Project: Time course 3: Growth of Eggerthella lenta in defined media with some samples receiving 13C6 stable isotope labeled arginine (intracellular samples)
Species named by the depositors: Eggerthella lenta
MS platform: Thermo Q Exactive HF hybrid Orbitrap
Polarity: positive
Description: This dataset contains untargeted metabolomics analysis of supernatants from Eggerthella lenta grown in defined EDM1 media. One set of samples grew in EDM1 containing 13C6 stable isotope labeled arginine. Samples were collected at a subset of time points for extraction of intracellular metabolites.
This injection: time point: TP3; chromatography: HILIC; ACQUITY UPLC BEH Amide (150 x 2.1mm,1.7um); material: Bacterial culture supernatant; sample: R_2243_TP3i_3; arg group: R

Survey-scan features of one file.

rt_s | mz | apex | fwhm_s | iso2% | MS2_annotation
67 | 448.3384 | 9.7e5 | 2 | - |
67 | 825.0691 | 9.2e5 | 2 | - |
67 | 307.2481 | 8.6e5 | 2 | - |
67 | 227.1643 | 8.4e5 | 2 | - |
67 | 102.0915 | 8.3e5 | 2 | - |
67 | 155.1069 | 8.1e5 | 2 | - |
67 | 381.3118 | 8.0e5 | 2 | - |
67 | 437.3745 | 7.8e5 | 2 | - |
67 | 135.1018 | 7.2e5 | 2 | - |
67 | 846.5801 | 7.0e5 | 2 | - |
67 | 158.0272 | 2.1e7 | 7 | - |
67 | 231.1165 | 1.9e7 | 14 | 4 |
67 | 244.1911 | 1.1e7 | 2 | - |
67 | 235.1908 | 8.3e6 | 2 | - |
67 | 226.1805 | 6.7e6 | 2 | - |
67 | 98.5122 | 6.1e6 | 3 | - |
67 | 193.1437 | 3.8e6 | 2 | - |
67 | 110.0202 | 2.1e6 | 2 | - |
67 | 230.2481 | 1.9e6 | 2 | - |
67 | 388.3427 | 1.5e6 | 2 | - |
67 | 403.1354 | 1.4e6 | 2 | - |
67 | 238.2017 | 1.4e6 | 2 | - |
67 | 289.2489 | 1.2e6 | 2 | - |
67 | 89.5069 | 1.1e6 | 2 | - |
67 | 116.0708 | 1.0e6 | 61 | - |
67 | 209.1384 | 9.4e5 | 2 | - |
67 | 402.3584 | 8.4e5 | 2 | - |
67 | 210.1705 | 8.1e5 | 2 | - |
67 | 355.0414 | 8.0e5 | 12 | - |
67 | 237.2327 | 7.9e5 | 2 | - |
68 | 212.0746 | 1.8e6 | 7 | 54 |
68 | 302.2694 | 1.3e6 | 2 | - |
68 | 141.9628 | 8.5e5 | 3 | - |
68 | 230.1756 | 7.1e5 | 2 | - |
68 | 214.0898 | 3.2e8 | 14 | 5 |
68 | 118.0653 | 1.0e7 | 12 | 2 |
68 | 166.0865 | 9.7e5 | 8 | - | C9H12NO2+
69 | 88.0758 | 1.5e7 | 4 | - |
69 | 132.1021 | 3.7e6 | 81 | - |
69 | 118.0864 | 1.7e6 | 14 | - |
71 | 100.0758 | 3.2e6 | 10 | - |
71 | 396.9031 | 8.7e5 | 5 | - |
71 | 154.1229 | 7.7e5 | 2 | - |
71 | 250.9730 | 9.8e5 | 2 | - |
71 | 98.5121 | 1.8e6 | 2 | - |
72 | 328.9159 | 7.9e6 | 8 | 10 |
72 | 138.9956 | 6.3e6 | 22 | - |
72 | 140.9960 | 1.4e6 | 53 | - |
72 | 181.9886 | 1.2e6 | 54 | - |
72 | 359.8191 | 1.1e6 | 6 | - |
72 | 326.9205 | 1.0e6 | 6 | - |
72 | 318.7925 | 8.5e5 | 6 | - |
72 | 108.0809 | 7.0e5 | 2 | - | C7H10N+
73 | 182.9854 | 6.0e7 | 30 | 11 |
73 | 180.9901 | 3.5e6 | 40 | - |
73 | 100.0758 | 2.9e6 | 7 | - |
73 | 186.9813 | 2.7e6 | 53 | 13 |
73 | 199.9756 | 1.3e6 | 7 | - |
73 | 286.8921 | 8.9e5 | 8 | - |
73 | 97.9689 | 1.4e7 | 8 | - |
73 | 139.9881 | 2.4e6 | 53 | 35 |
73 | 377.9362 | 1.8e6 | 2 | - |
73 | 212.1650 | 8.1e5 | 4 | - |
73 | 418.9628 | 7.9e5 | 2 | - |
74 | 98.5122 | 3.7e6 | 4 | - |
74 | 273.0324 | 3.4e6 | 2 | 10 |
74 | 110.0202 | 1.7e6 | 5 | - |
74 | 154.1229 | 1.5e6 | 3 | - |
74 | 232.0059 | 1.1e6 | 2 | - |
75 | 255.0430 | 7.9e5 | 3 | - |
75 | 259.0169 | 2.2e6 | 2 | - |
75 | 217.9902 | 1.5e6 | 2 | - |
75 | 361.9084 | 9.5e5 | 2 | - |
75 | 363.9206 | 7.5e5 | 2 | - |
76 | 312.0434 | 9.3e5 | 2 | - |
80 | 244.1912 | 1.8e7 | 2 | - | C13H26NO3+
80 | 226.1805 | 1.2e7 | 2 | - |
80 | 100.0758 | 2.8e6 | 4 | - |
80 | 250.9730 | 2.5e6 | 3 | 10 |
80 | 289.2490 | 1.4e6 | 2 | - |
80 | 396.9033 | 1.1e6 | 4 | 12 |
81 | 72.9373 | 8.9e5 | 16 | - |
81 | 114.0915 | 7.7e7 | 10 | - | C6H12NO+
81 | 115.0949 | 4.9e6 | 10 | - |
82 | 182.1179 | 4.1e6 | 5 | - |
82 | 223.1445 | 2.8e6 | 5 | - |
82 | 230.1756 | 1.7e6 | 2 | - | C12H24NO3+
82 | 212.1650 | 1.5e6 | 3 | - |
84 | 196.1699 | 3.2e7 | 349 | - | C12H22NO+
84 | 198.1855 | 1.3e7 | 348 | - |
84 | 100.0758 | 2.6e6 | 5 | - |
84 | 223.9886 | 1.1e6 | 86 | - |
85 | 98.5124 | 1.2e6 | 4 | - |
85 | 216.1597 | 7.8e5 | 3 | - |
86 | 198.1493 | 1.0e6 | 3 | - |
87 | 96.0445 | 9.0e5 | 7 | - |
88 | 118.0653 | 4.8e6 | 5 | - |
93 | 100.0758 | 2.5e6 | 2 | - |
93 | 98.5122 | 1.3e6 | 6 | - |
93 | 158.0272 | 7.5e6 | 6 | - |
